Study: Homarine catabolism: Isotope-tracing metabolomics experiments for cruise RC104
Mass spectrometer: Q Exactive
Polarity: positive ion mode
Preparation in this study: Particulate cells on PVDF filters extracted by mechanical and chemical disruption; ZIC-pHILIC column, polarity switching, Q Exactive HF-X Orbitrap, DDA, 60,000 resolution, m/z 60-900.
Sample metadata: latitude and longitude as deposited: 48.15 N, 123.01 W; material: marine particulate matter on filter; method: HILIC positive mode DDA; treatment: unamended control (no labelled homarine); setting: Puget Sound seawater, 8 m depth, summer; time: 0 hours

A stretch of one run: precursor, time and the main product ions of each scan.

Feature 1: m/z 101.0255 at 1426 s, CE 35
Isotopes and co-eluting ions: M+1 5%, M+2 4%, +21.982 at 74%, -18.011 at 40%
big peaks (> 30 %): [59.061,101.025]
mid-size peaks (5–30 %): [56.050,60.045,84.045]

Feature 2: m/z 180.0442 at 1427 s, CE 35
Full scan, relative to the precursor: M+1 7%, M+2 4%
big peaks (> 30 %): [116.002,134.013]
mid-size peaks (5–30 %): [56.966,97.992,152.023,153.010,156.981,157.029,174.985,174.992]
small peaks (≤ 5 %): [62.982,134.999,153.016]

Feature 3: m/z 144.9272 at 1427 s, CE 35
big peaks (> 30 %): [121.966,140.013,144.927]
mid-size peaks (5–30 %): [61.009,62.930,66.969,95.055,97.008,102.078,122.004]

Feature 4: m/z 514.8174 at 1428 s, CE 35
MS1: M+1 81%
big peaks (> 30 %): [128.954]
small peaks (≤ 5 %): [84.007,154.042,178.835,216.079,227.002,378.052,393.415,427.792,430.969]

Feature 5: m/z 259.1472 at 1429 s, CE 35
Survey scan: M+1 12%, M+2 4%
big peaks (> 30 %): [83.036,164.975,203.802,220.245]

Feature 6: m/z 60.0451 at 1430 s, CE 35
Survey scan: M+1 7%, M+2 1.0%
big peaks (> 30 %): [60.045]

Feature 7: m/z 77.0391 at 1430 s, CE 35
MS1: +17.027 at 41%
big peaks (> 30 %): [51.024,77.039]
mid-size peaks (5–30 %): [50.016,53.039,69.886,72.810]

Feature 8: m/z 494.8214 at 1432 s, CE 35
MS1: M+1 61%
big peaks (> 30 %): [128.954]
mid-size peaks (5–30 %): [116.860,123.959,194.076,208.801,216.069,216.082,216.946,221.019,234.111,391.271]
small peaks (≤ 5 %): [75.887,83.104,86.079,93.908,123.973]

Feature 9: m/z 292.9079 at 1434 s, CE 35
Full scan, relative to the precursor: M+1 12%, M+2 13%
big peaks (> 30 %): [128.954]
mid-size peaks (5–30 %): [226.936,292.908]
small peaks (≤ 5 %): [266.929]

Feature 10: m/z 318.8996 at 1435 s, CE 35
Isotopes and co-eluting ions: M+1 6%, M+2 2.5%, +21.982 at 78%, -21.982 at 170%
big peaks (> 30 %): [128.954]
mid-size peaks (5–30 %): [234.918,274.910]
small peaks (≤ 5 %): [292.923]

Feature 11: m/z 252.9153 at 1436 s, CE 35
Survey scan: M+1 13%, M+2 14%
big peaks (> 30 %): [128.954]
mid-size peaks (5–30 %): [226.936]
small peaks (≤ 5 %): [200.957,234.918]

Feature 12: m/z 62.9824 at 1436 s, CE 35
big peaks (> 30 %): [62.982]
small peaks (≤ 5 %): [50.670,60.120]

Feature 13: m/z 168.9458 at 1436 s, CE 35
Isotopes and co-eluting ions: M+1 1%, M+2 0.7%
big peaks (> 30 %): [128.954]
small peaks (≤ 5 %): [62.982]

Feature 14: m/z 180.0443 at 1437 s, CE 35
big peaks (> 30 %): [134.013]
mid-size peaks (5–30 %): [57.071,58.077,62.982,97.992,116.002,152.023,156.981,157.029,174.992]

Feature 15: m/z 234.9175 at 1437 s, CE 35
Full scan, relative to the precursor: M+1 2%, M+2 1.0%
big peaks (> 30 %): [128.954]
small peaks (≤ 5 %): [62.983,234.918]

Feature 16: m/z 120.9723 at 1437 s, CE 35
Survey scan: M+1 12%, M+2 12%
big peaks (> 30 %): [62.982,120.973]
mid-size peaks (5–30 %): [63.021,117.093]

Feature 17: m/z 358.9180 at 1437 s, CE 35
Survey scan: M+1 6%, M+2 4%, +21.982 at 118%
big peaks (> 30 %): [128.954]
small peaks (≤ 5 %): [62.982,292.908,332.900,340.882]

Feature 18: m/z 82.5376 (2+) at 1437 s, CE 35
big peaks (> 30 %): [71.030]
mid-size peaks (5–30 %): [71.530,80.035,82.538,100.025,118.035]
small peaks (≤ 5 %): [62.025,80.535,101.026,119.036]

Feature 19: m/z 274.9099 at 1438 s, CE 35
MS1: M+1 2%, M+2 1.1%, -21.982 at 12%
big peaks (> 30 %): [128.954]
mid-size peaks (5–30 %): [234.918,274.910]

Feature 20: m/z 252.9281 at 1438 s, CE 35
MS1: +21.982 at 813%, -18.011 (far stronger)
big peaks (> 30 %): [128.954]
mid-size peaks (5–30 %): [226.936]
small peaks (≤ 5 %): [215.009,234.918]

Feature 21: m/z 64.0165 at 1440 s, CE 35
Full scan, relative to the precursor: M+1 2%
big peaks (> 30 %): [53.623,55.578,57.529,59.935]

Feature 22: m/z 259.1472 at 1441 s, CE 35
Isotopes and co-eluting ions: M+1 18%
big peaks (> 30 %): [75.872,221.153,241.737]

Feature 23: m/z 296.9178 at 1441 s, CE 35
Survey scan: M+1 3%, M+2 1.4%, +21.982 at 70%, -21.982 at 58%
big peaks (> 30 %): [128.954]
mid-size peaks (5–30 %): [234.918]
small peaks (≤ 5 %): [150.821,168.162,252.927,263.899,270.283,280.092]

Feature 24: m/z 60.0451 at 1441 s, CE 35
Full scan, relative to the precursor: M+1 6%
big peaks (> 30 %): [60.045]

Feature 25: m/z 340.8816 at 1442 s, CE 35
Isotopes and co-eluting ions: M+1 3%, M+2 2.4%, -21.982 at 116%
big peaks (> 30 %): [128.954]
mid-size peaks (5–30 %): [234.918,340.882]
small peaks (≤ 5 %): [252.928]

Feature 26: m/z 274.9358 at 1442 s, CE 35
big peaks (> 30 %): [128.954]
mid-size peaks (5–30 %): [234.918]

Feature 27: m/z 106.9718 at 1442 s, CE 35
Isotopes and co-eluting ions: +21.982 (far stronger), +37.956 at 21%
big peaks (> 30 %): [50.981,91.055]

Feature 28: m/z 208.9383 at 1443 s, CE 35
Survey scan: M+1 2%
big peaks (> 30 %): [128.954]
small peaks (≤ 5 %): [62.982]

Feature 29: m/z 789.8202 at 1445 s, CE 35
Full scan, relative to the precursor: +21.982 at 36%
big peaks (> 30 %): [128.954]
small peaks (≤ 5 %): [62.982,73.059,124.994,130.044,147.898,158.980,195.208,301.976,306.998,308.258,326.826,396.262,507.118,646.194,714.776]

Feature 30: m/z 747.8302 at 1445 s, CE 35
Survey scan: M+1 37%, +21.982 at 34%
big peaks (> 30 %): [128.954]
mid-size peaks (5–30 %): [215.189,499.828]
small peaks (≤ 5 %): [62.982,76.902,96.109,106.853,227.136,230.238,303.041,324.867,355.988,500.331,520.411]
